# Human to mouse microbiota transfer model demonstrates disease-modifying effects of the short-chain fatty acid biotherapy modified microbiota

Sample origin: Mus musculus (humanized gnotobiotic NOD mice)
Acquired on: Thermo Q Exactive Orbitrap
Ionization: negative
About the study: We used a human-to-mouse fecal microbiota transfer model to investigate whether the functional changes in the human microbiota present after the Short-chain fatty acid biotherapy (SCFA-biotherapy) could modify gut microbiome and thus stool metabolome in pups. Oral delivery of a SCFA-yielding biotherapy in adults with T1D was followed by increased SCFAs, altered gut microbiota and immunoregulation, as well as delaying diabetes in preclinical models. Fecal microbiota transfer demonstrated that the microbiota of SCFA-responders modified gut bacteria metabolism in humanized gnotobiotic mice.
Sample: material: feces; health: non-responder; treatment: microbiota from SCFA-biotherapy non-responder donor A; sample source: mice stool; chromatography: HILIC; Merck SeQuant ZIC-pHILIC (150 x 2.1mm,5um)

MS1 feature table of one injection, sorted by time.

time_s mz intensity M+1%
524 156.0774 8.7e5 -
524 191.0019 7.9e5 -
524 134.0472 6.7e5 -
524 300.6542 2.7e5 -
524 351.1561 2.6e5 -
524 323.1612 2.6e5 -
524 296.0774 2.4e5 -
525 251.0774 7.9e5 -
525 221.0931 5.2e5 -
525 202.1084 5.1e5 -
525 446.2040 3.4e5 -
525 297.1346 2.5e5 -
525 267.0983 2.2e5 -
525 285.1338 2.2e5 -
525 183.0928 2.2e5 -
525 195.0327 2.1e5 -
526 298.0929 8.5e5 -
526 276.1101 6.5e5 -
526 153.0392 4.7e5 -
526 99.0450 4.6e5 -
526 227.1036 3.5e5 -
527 87.0086 2.3e6 -
527 197.0565 4.8e5 -
527 223.1090 3.4e5 -
527 122.0659 2.8e5 -
527 430.1828 2.5e5 -
527 218.0128 2.3e5 -
528 201.0405 2.3e6 10
528 222.5987 3.2e5 -
528 265.0933 2.0e5 -
529 206.0479 1.4e6 23
529 331.1017 7.1e5 -
529 149.0719 5.0e5 -
529 273.1099 3.5e5 -
529 235.0722 2.5e5 -
529 351.0390 2.4e5 -
529 194.0821 2.1e5 -
529 161.0315 2.2e5 -
529 415.1239 2.2e5 -
529 182.0823 2.1e5 -
529 302.1248 2.1e5 -
530 175.0247 1.8e6 -
530 153.0193 1.8e6 -
530 202.0291 1.0e6 -
530 205.0175 6.8e5 -
530 174.0852 6.1e5 -
530 182.9967 5.7e5 -
530 179.0826 4.5e5 -
530 117.0557 4.5e5 -
530 317.0335 3.0e5 -
530 318.1186 2.6e5 -
530 454.1360 2.5e5 -
530 160.0403 2.3e5 -
531 113.0243 2.0e6 -
531 160.0074 4.5e5 -
531 249.0875 4.0e5 -
531 304.0835 3.6e5 -
531 170.0822 3.4e5 -
531 312.6121 3.3e5 -
531 215.1288 3.2e5 -
531 217.0829 3.0e5 -
531 117.0193 2.5e5 -
531 253.1194 2.4e5 -
531 277.1189 2.2e5 -
531 213.0601 2.2e5 -
531 321.1456 2.0e5 -
532 428.0851 2.0e6 45
532 219.0510 9.1e5 -
532 355.1504 8.8e5 -
532 359.1458 3.1e5 -
532 227.0030 3.0e5 -
532 376.1521 2.6e5 -
532 177.0769 2.5e5 -
532 304.1514 2.4e5 -
532 367.1030 2.2e5 -
532 284.1449 2.1e5 -
532 125.0436 2.0e5 -
533 157.0141 2.0e6 9
533 443.0904 5.5e5 49
533 341.1346 4.0e5 -
533 161.0594 3.0e5 -
533 284.1258 2.4e5 -
533 383.0966 2.1e5 -
534 174.0771 1.0e6 -
534 281.0663 9.3e5 -
534 857.1775 8.8e5 41
534 260.0234 4.3e5 -
534 397.1619 3.1e5 -
534 119.0501 2.6e5 -
534 409.0591 2.5e5 -
535 193.0175 7.3e5 -
535 164.0646 7.2e5 -
535 197.0820 2.4e5 -
535 413.1082 2.3e5 -
535 291.0979 2.2e5 -
535 486.2096 2.2e5 -
536 289.0931 2.1e6 -
537 183.0661 1.2e6 -
537 147.0662 1.0e6 -
537 254.1145 4.8e5 -
